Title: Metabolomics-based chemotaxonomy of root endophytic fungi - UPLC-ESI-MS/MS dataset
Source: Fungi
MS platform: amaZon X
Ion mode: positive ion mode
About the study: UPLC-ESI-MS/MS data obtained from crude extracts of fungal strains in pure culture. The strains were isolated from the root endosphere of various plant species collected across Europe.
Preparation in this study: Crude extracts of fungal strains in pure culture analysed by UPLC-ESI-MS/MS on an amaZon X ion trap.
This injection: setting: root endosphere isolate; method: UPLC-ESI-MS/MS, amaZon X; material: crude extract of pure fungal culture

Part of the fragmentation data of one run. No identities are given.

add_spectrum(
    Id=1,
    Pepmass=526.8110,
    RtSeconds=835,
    mass_to_charge=[270.256, 271.255, 282.268, 300.220, 301.236, 508.480, 509.493],
    i=[100, 19, 9, 16, 3, 8, 3]
)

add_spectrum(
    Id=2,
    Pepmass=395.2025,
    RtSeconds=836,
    mass_to_charge=[173.091, 185.100, 199.176, 213.198, 227.126, 241.131, 251.152, 253.120, 265.153, 267.138, 268.184, 269.164, 270.178, 271.146, 283.197, 293.200, 294.228, 297.144, 307.198, 309.273, 311.185, 312.172, 325.181, 335.223, 375.292, 376.248, 377.244, 378.290],
    i=[7, 8, 9, 6, 7, 12, 26, 12, 7, 9, 32, 50, 11, 10, 10, 43, 8, 7, 25, 7, 100, 22, 11, 18, 13, 7, 78, 30]
)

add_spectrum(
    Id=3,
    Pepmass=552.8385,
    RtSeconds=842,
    mass_to_charge=[282.282, 296.277, 297.290, 300.291, 534.492, 535.497],
    i=[7, 100, 21, 12, 6, 3]
)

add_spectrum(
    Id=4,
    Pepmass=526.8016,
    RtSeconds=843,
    mass_to_charge=[270.239, 271.279, 282.228, 300.217, 301.299, 508.523, 509.499],
    i=[100, 22, 10, 26, 6, 9, 4]
)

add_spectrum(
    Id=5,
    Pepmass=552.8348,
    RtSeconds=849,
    mass_to_charge=[282.254, 296.269, 297.262, 298.282, 300.240, 534.458],
    i=[5, 100, 16, 5, 15, 6]
)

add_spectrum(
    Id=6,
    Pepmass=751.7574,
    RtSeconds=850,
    mass_to_charge=[264.994, 273.210, 283.128, 327.049, 328.196, 409.101, 410.091, 427.121, 428.126, 429.160, 471.157, 472.087, 473.170, 575.253, 607.270, 608.248, 629.336, 635.374, 704.242, 709.309, 711.161, 733.463, 742.117],
    i=[4, 5, 22, 24, 3, 41, 8, 100, 30, 5, 85, 9, 10, 4, 36, 20, 4, 9, 3, 14, 3, 6, 6]
)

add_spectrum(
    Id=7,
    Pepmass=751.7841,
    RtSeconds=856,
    mass_to_charge=[265.046, 283.172, 327.079, 399.166, 409.182, 410.181, 411.246, 427.160, 428.172, 429.178, 471.172, 472.175, 473.160, 605.324, 606.328, 607.280, 608.254, 609.309, 615.473, 635.343, 708.373, 708.828, 709.239, 710.349, 711.301, 715.209, 718.649, 735.373],
    i=[9, 19, 20, 5, 15, 9, 20, 77, 22, 61, 100, 15, 57, 35, 7, 33, 7, 5, 6, 23, 8, 10, 24, 8, 11, 5, 6, 7]
)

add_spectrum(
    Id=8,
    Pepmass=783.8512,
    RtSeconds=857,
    mass_to_charge=[319.149, 327.118, 343.197, 441.151, 442.168, 443.216, 459.188, 460.125, 461.265, 499.095, 503.168, 504.144, 595.368, 604.345, 605.309, 606.263, 607.266, 608.325, 656.375, 660.337, 661.474, 662.415, 687.679, 721.452, 739.401, 765.708, 781.399, 782.341],
    i=[4, 9, 6, 22, 13, 5, 100, 16, 8, 5, 79, 16, 4, 10, 26, 6, 23, 10, 5, 6, 18, 6, 5, 4, 5, 6, 19, 7]
)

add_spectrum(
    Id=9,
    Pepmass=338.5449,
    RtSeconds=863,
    mass_to_charge=[109.063, 121.098, 123.134, 125.136, 135.131, 137.171, 139.074, 149.105, 151.162, 163.129, 167.066, 177.171, 191.169, 193.167, 205.195, 219.202, 221.212, 226.161, 233.181, 237.227, 240.198, 254.254, 268.186, 282.231, 303.283, 304.273, 321.241, 322.264],
    i=[4, 4, 7, 4, 12, 5, 4, 9, 5, 12, 6, 5, 7, 3, 6, 5, 3, 3, 6, 5, 6, 6, 6, 3, 100, 20, 85, 18]
)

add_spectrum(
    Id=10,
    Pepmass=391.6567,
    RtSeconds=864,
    mass_to_charge=[113.025, 148.969, 149.898, 164.049, 167.041, 171.094, 173.030, 199.079, 211.101, 213.073, 227.128, 253.083, 260.772, 265.111, 267.092, 268.090, 269.154, 278.781, 279.065, 290.167, 306.182, 321.134, 322.198, 332.228, 333.156, 348.144, 373.282, 376.200],
    i=[8, 100, 4, 6, 14, 8, 4, 6, 4, 6, 6, 8, 4, 8, 15, 83, 17, 12, 22, 6, 4, 5, 6, 5, 5, 5, 18, 4]
)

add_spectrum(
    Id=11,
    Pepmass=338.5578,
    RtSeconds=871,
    mass_to_charge=[107.071, 109.136, 111.110, 121.126, 125.105, 135.093, 149.078, 151.107, 163.181, 167.104, 170.138, 177.123, 184.111, 191.233, 205.144, 207.203, 219.137, 226.236, 240.170, 247.143, 254.251, 268.242, 282.283, 303.244, 304.288, 320.871, 321.282, 322.249],
    i=[4, 7, 5, 9, 7, 13, 12, 4, 11, 3, 4, 8, 4, 5, 9, 5, 5, 5, 8, 5, 5, 6, 4, 91, 18, 5, 100, 18]
)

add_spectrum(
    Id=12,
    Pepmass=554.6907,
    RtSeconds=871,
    mass_to_charge=[270.297, 282.286, 298.264, 299.271, 300.260, 536.502],
    i=[5, 10, 100, 25, 20, 10]
)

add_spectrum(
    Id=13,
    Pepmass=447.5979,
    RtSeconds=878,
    mass_to_charge=[172.083, 200.029, 201.017, 202.026],
    i=[11, 100, 11, 6]
)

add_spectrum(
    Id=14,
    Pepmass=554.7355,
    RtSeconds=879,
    mass_to_charge=[265.233, 270.262, 282.269, 297.296, 298.277, 299.297, 300.265, 301.270, 425.204, 426.179, 491.430, 519.235, 536.529, 537.340, 538.260],
    i=[3, 8, 4, 4, 100, 31, 20, 6, 12, 3, 4, 7, 12, 5, 6]
)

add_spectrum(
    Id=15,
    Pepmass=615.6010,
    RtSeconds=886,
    mass_to_charge=[188.026, 195.045, 243.223, 263.309, 268.304, 333.208, 334.179, 335.157, 336.170, 356.985, 359.061, 360.050, 400.097, 415.092, 431.074, 445.196, 467.168, 476.222, 492.178, 527.334, 557.383, 558.259, 571.243, 582.255, 597.232, 598.211, 599.147, 599.411],
    i=[7, 20, 8, 6, 10, 26, 10, 100, 18, 19, 6, 6, 6, 9, 6, 8, 7, 10, 7, 12, 32, 6, 8, 7, 15, 8, 7, 12]
)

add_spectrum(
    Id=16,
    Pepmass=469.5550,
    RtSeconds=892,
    mass_to_charge=[198.015, 213.084, 238.029, 238.212, 270.284, 294.116, 313.929, 328.090, 335.095, 339.096, 356.927, 358.279, 374.960, 392.650, 393.241, 398.741, 403.116, 405.209, 411.303, 413.079, 413.331, 422.897, 425.189, 431.086, 433.741, 434.702, 451.172, 451.401],
    i=[20, 26, 19, 20, 100, 38, 24, 42, 30, 44, 62, 53, 21, 30, 46, 22, 22, 33, 21, 42, 54, 21, 19, 27, 22, 27, 27, 21]
)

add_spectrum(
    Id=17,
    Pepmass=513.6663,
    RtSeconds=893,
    mass_to_charge=[180.990, 186.991, 215.928, 226.115, 233.059, 256.167, 260.078, 273.179, 317.116, 327.063, 336.991, 371.302, 399.272, 409.268, 427.400, 434.512, 453.303, 455.209, 457.154, 468.381, 469.214, 469.330, 495.586, 496.172, 496.326, 497.213, 497.433, 511.320],
    i=[16, 17, 16, 37, 37, 36, 45, 24, 18, 33, 16, 16, 17, 16, 16, 15, 19, 15, 32, 18, 100, 16, 18, 54, 17, 37, 16, 45]
)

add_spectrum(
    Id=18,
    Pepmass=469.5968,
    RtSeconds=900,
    mass_to_charge=[230.225, 251.204, 265.271, 283.115, 300.197, 313.133, 314.056, 316.124, 327.196, 329.229, 335.124, 339.173, 340.142, 357.112, 369.132, 371.215, 377.741, 393.065, 412.780, 413.128, 414.061, 425.200, 429.317, 442.311, 450.226, 451.297, 452.338, 453.345],
    i=[28, 22, 34, 80, 23, 65, 25, 23, 36, 24, 28, 39, 34, 64, 96, 47, 29, 21, 30, 100, 32, 37, 29, 25, 34, 37, 74, 24]
)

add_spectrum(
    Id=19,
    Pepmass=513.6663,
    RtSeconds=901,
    mass_to_charge=[256.238, 283.208, 284.208, 299.039, 312.254, 327.116, 340.133, 373.214, 457.133, 469.353, 470.374, 471.228, 472.230, 473.229, 476.206, 482.264, 483.285, 490.297, 490.900, 491.241, 491.735, 492.546, 493.988, 494.400, 495.165, 495.468, 496.171, 497.466],
    i=[35, 22, 18, 13, 9, 42, 11, 8, 10, 29, 14, 100, 38, 12, 11, 16, 9, 14, 8, 10, 9, 20, 19, 18, 25, 18, 30, 20]
)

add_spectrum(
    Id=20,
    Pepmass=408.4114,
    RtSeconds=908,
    mass_to_charge=[188.113, 198.067, 226.161, 227.164, 240.188, 241.177, 242.162, 254.149, 255.174, 268.161, 269.132, 282.231, 283.197, 294.122, 308.188, 310.196, 322.226, 336.225, 350.250, 351.246, 364.294, 365.298, 366.249, 367.259, 380.283, 381.279, 390.277, 391.303],
    i=[5, 5, 29, 7, 17, 7, 5, 5, 5, 32, 7, 4, 5, 8, 11, 4, 10, 5, 100, 31, 41, 9, 87, 27, 37, 13, 32, 12]
)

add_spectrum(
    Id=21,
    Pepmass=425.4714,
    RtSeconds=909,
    mass_to_charge=[130.095, 172.120, 173.078, 200.049, 201.039, 202.014, 407.212],
    i=[4, 11, 3, 100, 19, 9, 5]
)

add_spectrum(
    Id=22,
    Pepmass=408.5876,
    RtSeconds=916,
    mass_to_charge=[196.079, 198.017, 212.113, 213.162, 226.108, 240.076, 242.117, 255.138, 268.124, 269.135, 282.140, 283.139, 294.127, 308.177, 322.226, 338.238, 350.231, 351.261, 352.208, 363.244, 364.226, 365.196, 366.250, 367.265, 380.287, 389.237, 390.253, 391.236],
    i=[6, 4, 8, 6, 30, 22, 6, 13, 27, 5, 11, 6, 6, 7, 8, 6, 100, 27, 9, 5, 44, 9, 96, 23, 35, 9, 40, 17]
)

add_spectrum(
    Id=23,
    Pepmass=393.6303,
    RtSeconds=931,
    mass_to_charge=[171.078, 173.148, 199.100, 200.108, 211.126, 213.182, 225.209, 227.096, 241.154, 251.115, 252.175, 253.099, 263.148, 265.163, 267.131, 268.123, 269.152, 270.106, 291.105, 309.131, 323.273, 335.182, 336.220],
    i=[4, 4, 9, 3, 9, 3, 7, 4, 4, 5, 4, 4, 5, 4, 16, 100, 43, 4, 8, 7, 3, 12, 4]
)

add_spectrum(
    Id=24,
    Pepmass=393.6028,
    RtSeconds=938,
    mass_to_charge=[199.075, 211.113, 225.123, 227.143, 251.146, 253.128, 265.207, 267.164, 268.147, 269.139, 270.126, 291.161, 309.220, 323.165, 335.200, 375.212],
    i=[11, 9, 3, 4, 9, 5, 4, 22, 100, 36, 5, 4, 4, 4, 12, 4]
)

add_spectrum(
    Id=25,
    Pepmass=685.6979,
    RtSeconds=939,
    mass_to_charge=[341.366, 349.209, 391.022, 405.013, 423.272, 429.063, 445.320, 453.897, 489.294, 515.247, 525.022, 547.712, 565.277, 571.335, 576.029, 602.259, 627.241, 630.141, 639.866, 641.412, 643.283, 649.241, 651.290, 663.365, 668.584, 669.381, 672.428, 683.338],
    i=[30, 42, 28, 77, 27, 40, 39, 28, 26, 100, 24, 32, 34, 22, 27, 31, 28, 55, 24, 43, 26, 25, 28, 23, 29, 67, 33, 33]
)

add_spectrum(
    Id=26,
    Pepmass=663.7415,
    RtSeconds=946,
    mass_to_charge=[495.237, 496.251, 497.231, 549.273, 551.271, 552.264, 553.332, 606.840, 607.269, 608.244, 609.264],
    i=[24, 13, 4, 7, 76, 37, 8, 3, 100, 25, 3]
)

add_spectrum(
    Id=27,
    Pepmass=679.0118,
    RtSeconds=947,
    mass_to_charge=[199.137, 288.944, 339.107, 393.180, 394.065, 395.121, 423.195, 505.355, 506.268, 517.268, 518.241, 518.392, 541.617, 549.246, 553.298, 563.205, 567.317, 603.803, 606.191, 613.991, 635.198, 638.053, 642.268, 643.149, 657.254, 659.232, 661.328, 677.363],
    i=[27, 15, 23, 65, 18, 15, 14, 100, 35, 64, 14, 14, 15, 22, 16, 15, 21, 15, 15, 14, 17, 19, 23, 16, 26, 18, 19, 66]
)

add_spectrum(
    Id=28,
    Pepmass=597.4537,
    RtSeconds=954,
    mass_to_charge=[197.189, 215.015, 284.303, 300.290, 311.125, 312.231, 315.172, 316.134, 317.166, 318.258, 319.167, 327.154, 329.837, 340.342, 347.117, 379.094, 425.415, 459.272, 471.267, 487.272, 493.303, 497.329, 512.179, 513.120, 555.277, 578.432, 579.155, 581.172],
    i=[9, 10, 11, 13, 13, 10, 66, 17, 100, 26, 22, 11, 16, 49, 12, 12, 9, 13, 12, 11, 13, 39, 12, 11, 9, 22, 10, 31]
)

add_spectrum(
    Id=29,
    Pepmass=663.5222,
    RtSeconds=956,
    mass_to_charge=[336.101, 495.203, 496.224, 549.238, 550.282, 551.240, 551.832, 552.234, 553.235, 607.303, 608.243],
    i=[9, 33, 13, 15, 5, 92, 3, 42, 3, 100, 30]
)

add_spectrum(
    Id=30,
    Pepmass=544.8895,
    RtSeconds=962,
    mass_to_charge=[164.080, 226.079, 250.128, 258.242, 264.265, 276.270, 277.214, 278.312, 294.152, 295.137, 306.223, 349.133, 358.276, 359.255, 402.122, 403.297, 416.345, 420.289, 421.235, 421.426, 460.359, 461.364, 485.122, 499.205, 516.485, 526.391, 527.469, 528.449],
    i=[4, 5, 6, 5, 16, 7, 7, 4, 40, 15, 5, 5, 7, 5, 6, 7, 5, 78, 13, 8, 22, 6, 8, 4, 7, 100, 37, 8]
)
